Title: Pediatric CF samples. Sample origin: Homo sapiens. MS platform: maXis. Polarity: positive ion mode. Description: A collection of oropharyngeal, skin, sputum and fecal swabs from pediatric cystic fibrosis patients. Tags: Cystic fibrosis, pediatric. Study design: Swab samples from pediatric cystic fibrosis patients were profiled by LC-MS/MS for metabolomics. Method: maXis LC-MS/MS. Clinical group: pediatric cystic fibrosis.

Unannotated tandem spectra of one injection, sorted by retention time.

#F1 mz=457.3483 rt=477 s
Tall: m/z 457.3464
Medium: m/z 455.3435 / 437.3380 / 233.1495 / 229.1573 / 215.1400 / 207.1699 / 189.1611 / 133.0961
Short: m/z 441.3108 / 399.3093 / 253.0630 / 247.1713 / 243.1725 / 231.1779 / 230.1632 / 139.0716 / 107.0800

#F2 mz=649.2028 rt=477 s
Tall: m/z 649.2029 / 337.1023
Medium: m/z 338.1029 / 149.0560 / 105.0284
Short: m/z 527.1711 / 365.1296

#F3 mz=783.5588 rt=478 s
Tall: m/z 497.2721
Medium: m/z 498.2746 / 451.2613 / 355.2817 / 271.0797
Short: m/z 187.0213

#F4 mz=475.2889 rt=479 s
Tall: m/z 187.0208 / 169.0094 / 159.0259 / 141.0145 / 123.0039
Medium: m/z 215.0136 / 197.0047 / 188.0235 / 142.0201 / 124.0077
Short: m/z 225.0698 / 170.0121 / 113.0199 / 97.0236

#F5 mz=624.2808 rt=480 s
Tall: m/z 337.1031 / 163.0721
Medium: m/z 338.1079 / 325.1994 / 311.2538 / 164.0762 / 149.0552 / 133.0821 / 105.0296
Short: m/z 427.1675 / 411.3566

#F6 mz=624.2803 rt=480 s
Tall: m/z 337.1026 / 163.0724
Medium: m/z 429.3663 / 338.1051 / 325.2031 / 312.2568 / 311.2526 / 164.0751 / 105.0299
Short: m/z 393.3505 / 325.2707 / 207.0622 / 149.0561 / 133.0817 / 124.9955

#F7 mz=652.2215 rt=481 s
Tall: m/z 337.1026
Medium: m/z 650.2076 / 649.2059 / 365.1346 / 338.1070
Short: m/z 339.1052

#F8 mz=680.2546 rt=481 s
Tall: m/z 365.1337 / 337.1028
Medium: m/z 677.4781 / 615.4222 / 366.1355 / 338.1061
Short: m/z 678.4816 / 367.1396 / 339.1128

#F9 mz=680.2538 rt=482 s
Tall: m/z 365.1338 / 337.1031
Medium: m/z 677.4796 / 615.4245 / 366.1379 / 338.1068
Short: m/z 678.4800

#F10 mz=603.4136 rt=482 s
Tall: m/z 365.1340
Medium: m/z 603.4092 / 601.3975 / 597.3760 / 594.9186 / 548.4669 / 395.3693 / 389.1577 / 367.1436 / 366.1311 / 337.1065 / 317.2018 / 301.1063 / 261.1097 / 177.1091 / 164.0573 / 163.0702 / 133.0823

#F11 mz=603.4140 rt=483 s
Tall: m/z 601.4023 / 366.1358 / 365.1343 / 163.0713
Medium: m/z 597.8829 / 597.3740 / 594.9064 / 566.2569 / 516.3000 / 314.1416 / 301.1057 / 261.1067 / 257.0835 / 213.0509 / 185.1919 / 177.1122 / 133.0829 / 124.9980

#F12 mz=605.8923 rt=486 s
Tall: m/z 603.4084 / 366.1431 / 365.1328
Medium: m/z 597.3771 / 588.4395 / 527.7903 / 499.1902 / 427.3582 / 395.3630 / 337.1031 / 279.0801 / 265.1377 / 261.1065 / 257.0807 / 169.0221 / 164.0810 / 163.0694 / 133.0846
